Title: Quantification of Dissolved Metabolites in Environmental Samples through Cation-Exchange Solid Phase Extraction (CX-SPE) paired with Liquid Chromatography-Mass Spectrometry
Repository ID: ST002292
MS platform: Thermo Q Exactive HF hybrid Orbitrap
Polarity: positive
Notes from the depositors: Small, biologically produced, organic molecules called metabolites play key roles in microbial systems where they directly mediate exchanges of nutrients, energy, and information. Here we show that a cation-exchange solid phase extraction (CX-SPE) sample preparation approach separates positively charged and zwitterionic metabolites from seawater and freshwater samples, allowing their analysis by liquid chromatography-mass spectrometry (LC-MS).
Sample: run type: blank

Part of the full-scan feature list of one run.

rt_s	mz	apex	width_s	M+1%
90	292.101	2.2e5	6	19
90	328.223	1.5e5	7	-
91	314.085	1.2e5	7	-
92	300.160	3.2e5	8	21
92	281.118	1.3e5	8	-
93	277.084	2.3e5	7	-
93	255.159	1.4e5	6	-
93	219.101	1.2e5	7	-
94	237.091	1.8e6	7	17
94	255.102	1.1e6	7	19
94	269.154	3.9e5	10	18
94	60.045	3.9e5	108	-
94	608.103	1.4e5	7	-
95	300.069	3.9e7	6	17
95	358.122	3.3e6	7	18
95	322.051	4.4e5	7	21
95	233.154	1.8e5	13	-
95	261.149	1.7e5	8	-
95	314.212	1.5e5	12	-
95	416.176	1.3e5	7	-
95	327.207	1.3e5	14	-
95	259.133	1.2e5	12	-
95	239.128	1.2e5	13	-
96	191.128	2.6e5	9	-
96	101.060	2.5e5	10	-
96	163.076	1.7e5	12	-
96	239.111	1.4e5	10	-
97	309.227	2.2e5	12	-
98	183.078	4.9e5	8	-
98	98.985	2.9e5	9	-
99	158.154	1.4e5	11	-
99	251.107	1.3e5	11	-
100	199.181	8.7e5	12	12
100	228.196	2.7e5	36	-
101	207.159	3.1e5	8	-
101	217.107	3.0e5	9	-
101	313.142	2.0e5	12	-
101	192.139	1.4e5	17	-
101	225.095	1.4e5	12	-
101	236.165	1.3e5	24	-
101	286.181	1.3e5	13	-
101	371.195	1.2e5	11	-
101	113.060	1.2e5	8	-
101	244.134	1.1e5	30	-
102	264.069	2.2e6	7	14
102	251.186	1.0e6	9	14
102	219.138	1.5e5	13	-
102	224.186	1.1e5	9	-
103	107.071	1.4e6	7	5
103	89.060	5.5e5	8	-
103	144.139	4.7e5	8	10
103	322.122	1.7e5	7	-
103	232.170	1.6e5	14	-
103	101.097	1.3e5	7	-
103	185.115	1.2e5	7	-
104	163.133	9.0e6	8	9
104	180.160	1.5e6	7	10
104	191.107	3.1e5	8	-
104	205.123	2.4e5	10	-
104	130.087	2.3e5	8	-
104	208.191	2.3e5	8	-
104	276.196	2.3e5	412	-
104	142.123	2.2e5	19	-
104	197.100	1.7e5	9	-
104	149.060	1.5e5	8	-
104	203.107	1.3e5	12	-
104	222.149	2.4e5	10	-
104	178.123	2.4e5	79	-
104	240.196	1.9e5	13	-
104	230.175	1.6e5	8	-
104	210.186	1.4e5	13	-
104	365.208	1.3e5	136	-
105	130.159	2.6e5	149	-
105	198.186	2.2e5	13	-
105	476.308	1.2e5	12	-
105	342.080	1.1e5	9	-
106	196.170	4.7e6	12	13
106	171.149	4.6e6	9	9
106	226.180	6.1e5	11	14
106	149.117	3.5e5	7	-
106	244.191	3.3e5	9	12
106	254.223	3.2e5	12	14
106	229.203	2.5e5	8	-
106	209.100	1.8e5	12	-
106	214.180	1.7e5	15	-
106	302.244	1.6e5	8	-
106	130.123	1.3e5	12	-
106	189.091	1.2e5	16	-
106	250.180	1.2e5	21	-
107	73.066	4.2e5	8	-
107	153.091	1.6e5	13	-
107	91.055	1.2e5	50	-
109	194.154	5.2e5	11	13
109	432.281	4.6e5	12	23
109	179.064	3.3e5	9	-
109	200.165	2.8e5	16	-
109	204.139	2.3e5	15	-
109	163.112	1.9e5	12	-
109	109.102	1.2e5	17	-
109	150.092	1.2e5	16	-
109	262.144	1.2e5	34	-
111	184.170	1.3e7	11	12
111	193.144	5.8e5	8	10
111	187.076	3.0e5	8	-
111	156.139	2.8e5	10	-
111	161.060	2.7e5	9	-
111	238.180	2.2e5	12	-
111	238.202	2.1e5	7	-
111	176.107	1.8e5	17	-
111	210.170	1.5e5	7	-
112	139.076	1.7e6	7	8
112	388.255	1.0e6	9	19
112	182.154	1.0e6	12	12
112	149.096	4.6e5	11	-
112	135.081	4.1e5	10	11
112	215.053	3.0e5	10	-
112	208.134	2.8e5	17	-
112	186.149	2.3e5	15	-
112	206.118	1.9e5	15	-
113	135.102	9.2e5	6	6
113	190.123	1.8e5	18	-
113	122.097	1.3e5	131	-
114	344.229	1.8e6	9	19
114	302.197	9.2e5	8	16
114	180.139	5.2e5	12	13
114	327.202	2.7e5	9	19
114	165.113	1.7e5	10	-
114	154.123	1.3e5	20	-
115	173.060	2.2e6	8	13
115	168.139	2.3e5	15	-
116	162.092	2.5e5	11	-
116	212.165	1.7e5	17	-
116	144.081	1.4e5	10	-
117	188.107	2.9e5	12	-
117	224.165	1.3e5	17	-
117	300.202	2.3e6	7	13
117	283.176	1.2e6	8	13
117	166.087	8.3e5	7	10
117	187.144	3.6e5	8	-
117	125.060	3.4e5	6	-
117	354.099	3.2e5	205	-
117	121.065	1.4e5	6	-
117	219.057	1.4e5	6	-
117	124.112	1.3e5	11	-
118	210.149	4.1e5	10	13
119	184.134	5.4e5	12	11
119	105.045	1.2e5	64	-
120	154.050	1.1e5	10	-
121	317.128	9.6e5	5	12
121	296.046	5.9e5	254	5
121	148.076	2.3e5	8	-
121	167.107	1.7e5	10	-
121	226.090	1.5e5	8	-
121	286.012	1.1e5	6	-
122	166.123	5.6e5	12	12
122	244.986	2.7e5	6	-
122	428.276	2.5e5	33	26
122	284.207	1.9e5	7	-
122	139.087	1.2e5	20	-
123	239.149	3.6e6	7	11
123	256.176	1.2e6	7	12
124	100.076	1.4e6	6	5
124	80.050	8.1e5	8	6
124	194.118	3.3e5	28	-
124	192.102	1.1e5	20	-
125	140.107	1.3e6	8	9
125	117.103	6.1e5	7	-
125	174.092	1.9e5	12	-
125	174.113	1.6e5	7	-
125	453.344	1.4e5	15	26
126	172.133	3.4e5	10	10
128	126.092	3.3e5	7	-
128	112.076	1.8e5	19	-
129	114.092	6.5e6	6	6
129	195.123	4.3e6	6	9
129	194.064	4.9e5	9	12
129	152.107	3.5e5	19	9
129	198.149	1.7e5	27	-
129	157.076	1.3e5	9	-
129	402.234	1.2e5	7	-
129	138.092	8.4e5	19	10
129	212.149	5.0e5	6	10
129	240.181	3.2e5	6	-
129	303.113	3.2e5	7	11
129	133.086	1.6e5	6	-
129	230.970	1.1e5	7	-
130	125.082	3.8e5	5	-
130	164.107	1.2e5	17	-
130	165.103	1.1e5	29	-
131	145.076	1.7e5	9	-
132	125.071	3.7e5	20	-
132	257.027	1.3e5	5	-
133	160.076	1.8e6	11	11
133	200.071	1.3e5	8	-
134	158.118	5.9e5	6	8
134	227.176	4.9e5	6	10
134	358.208	2.4e5	6	-
134	146.060	1.9e5	6	-
134	132.102	1.8e5	6	-
134	285.229	1.6e5	6	-
